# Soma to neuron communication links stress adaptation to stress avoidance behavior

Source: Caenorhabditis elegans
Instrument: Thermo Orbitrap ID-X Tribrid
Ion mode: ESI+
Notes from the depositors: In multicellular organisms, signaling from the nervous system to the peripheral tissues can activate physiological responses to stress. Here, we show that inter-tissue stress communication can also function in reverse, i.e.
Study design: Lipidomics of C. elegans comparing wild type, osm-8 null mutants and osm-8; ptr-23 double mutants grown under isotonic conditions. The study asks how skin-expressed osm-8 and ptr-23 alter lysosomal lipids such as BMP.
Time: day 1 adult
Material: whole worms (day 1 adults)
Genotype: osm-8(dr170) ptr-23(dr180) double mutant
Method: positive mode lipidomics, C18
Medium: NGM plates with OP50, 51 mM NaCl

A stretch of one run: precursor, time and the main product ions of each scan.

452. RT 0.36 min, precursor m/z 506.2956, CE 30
LARGE [over 25%]:
88.112	97.065	113.059	128.000	482.126

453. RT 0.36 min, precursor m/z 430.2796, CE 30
LARGE [over 25%]:
66.012	88.112	187.906	306.297	323.678	382.670

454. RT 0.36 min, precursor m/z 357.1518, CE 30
LARGE [over 25%]:
81.948	88.112	116.454	149.712

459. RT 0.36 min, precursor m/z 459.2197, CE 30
LARGE [over 25%]:
59.060	80.966	88.112	110.119	123.041	417.448	420.880	441.899

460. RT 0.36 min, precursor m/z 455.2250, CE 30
LARGE [over 25%]:
84.960	113.025	149.134	247.005	251.130	302.997

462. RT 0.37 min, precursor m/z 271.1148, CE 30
LARGE [over 25%]:
66.895	113.060	211.065	226.183

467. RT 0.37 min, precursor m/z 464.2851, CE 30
LARGE [over 25%]:
63.915	88.112	101.092	123.080

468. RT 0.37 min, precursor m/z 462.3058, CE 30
LARGE [over 25%]:
50.356	50.415	59.060	88.112	102.127	103.536

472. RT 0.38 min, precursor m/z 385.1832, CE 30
LARGE [over 25%]:
88.112	97.065	108.031	123.081	197.116

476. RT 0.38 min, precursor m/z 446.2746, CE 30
LARGE [over 25%]:
88.112	102.128
SMALL [up to 25%]:
144.857	339.864

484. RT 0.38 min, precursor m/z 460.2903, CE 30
LARGE [over 25%]:
53.997	55.573	62.790	88.112	88.178

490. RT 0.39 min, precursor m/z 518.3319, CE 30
LARGE [over 25%]:
76.892	88.112	90.902	207.013	376.379

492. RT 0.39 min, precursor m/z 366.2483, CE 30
LARGE [over 25%]:
61.632	62.659	66.970	71.518	97.065	98.462	198.688	331.179

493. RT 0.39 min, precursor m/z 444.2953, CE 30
LARGE [over 25%]:
59.060	88.112	166.881	198.859	299.973

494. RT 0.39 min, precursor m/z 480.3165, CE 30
LARGE [over 25%]:
59.060	88.112	123.081	132.083	353.280

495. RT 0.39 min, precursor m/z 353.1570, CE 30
LARGE [over 25%]:
85.036	123.081	196.059	237.067	256.769	260.868	265.143	286.838	307.155	353.158

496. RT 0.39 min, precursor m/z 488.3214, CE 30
LARGE [over 25%]:
59.860	62.931	75.445	88.112	425.974

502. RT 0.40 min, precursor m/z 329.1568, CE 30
LARGE [over 25%]:
74.287	94.976	194.701	227.691	246.543	329.154

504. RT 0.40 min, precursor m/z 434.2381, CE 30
LARGE [over 25%]:
88.112	99.044	123.080	273.147	393.069

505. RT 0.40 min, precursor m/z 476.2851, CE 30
LARGE [over 25%]:
54.986	59.060	88.112	122.058	123.080	149.934	247.089	315.941

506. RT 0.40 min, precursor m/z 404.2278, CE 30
LARGE [over 25%]:
61.923	88.112	99.044	113.060	223.810	268.152	288.309

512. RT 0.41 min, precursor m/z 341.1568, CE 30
LARGE [over 25%]:
90.878	97.064	124.041	209.081	341.156

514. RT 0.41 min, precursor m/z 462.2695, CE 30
LARGE [over 25%]:
59.060	88.112	98.984	99.044	113.061	347.799

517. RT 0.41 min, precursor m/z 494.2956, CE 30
LARGE [over 25%]:
99.044	225.544

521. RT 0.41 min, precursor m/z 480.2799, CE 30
LARGE [over 25%]:
54.102	59.616	75.522	77.213	81.148	97.064	177.773	304.822	325.910

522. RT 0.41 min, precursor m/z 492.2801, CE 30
LARGE [over 25%]:
88.112	97.065	406.276

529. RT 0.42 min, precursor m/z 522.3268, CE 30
LARGE [over 25%]:
88.112	99.044	228.094	296.996	362.116	441.380

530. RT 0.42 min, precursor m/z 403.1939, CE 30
LARGE [over 25%]:
59.060	88.960	241.962	396.859

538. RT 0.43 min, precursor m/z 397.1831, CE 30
LARGE [over 25%]:
76.398	123.081	130.462	224.085	397.188

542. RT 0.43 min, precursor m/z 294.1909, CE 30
LARGE [over 25%]:
51.289	55.533	74.062	80.195	96.938	115.662

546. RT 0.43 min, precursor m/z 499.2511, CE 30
LARGE [over 25%]:
76.997	88.113	123.042	223.228	440.308

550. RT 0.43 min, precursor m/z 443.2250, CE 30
LARGE [over 25%]:
59.060	117.940	119.069	123.042	177.088	181.084	207.969	370.916

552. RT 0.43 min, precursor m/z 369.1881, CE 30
LARGE [over 25%]:
57.021	209.079	216.234	284.268

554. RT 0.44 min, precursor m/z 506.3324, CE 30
LARGE [over 25%]:
88.112	97.065	99.895	110.069	123.080	223.785	493.065

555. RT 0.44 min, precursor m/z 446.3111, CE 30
LARGE [over 25%]:
50.522	88.112	94.715	145.641
SMALL [up to 25%]:
202.296

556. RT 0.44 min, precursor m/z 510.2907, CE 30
LARGE [over 25%]:
191.522	234.133	314.523

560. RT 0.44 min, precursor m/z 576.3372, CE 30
LARGE [over 25%]:
72.997	120.044	159.284

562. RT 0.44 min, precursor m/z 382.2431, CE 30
LARGE [over 25%]:
66.230	66.235	121.101	278.159	303.626

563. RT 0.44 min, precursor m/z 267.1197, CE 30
LARGE [over 25%]:
114.009	143.988	169.086	209.077	209.116	237.089	267.122

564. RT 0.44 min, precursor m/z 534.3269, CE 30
LARGE [over 25%]:
59.060	98.059	119.624	125.613	134.583	186.208
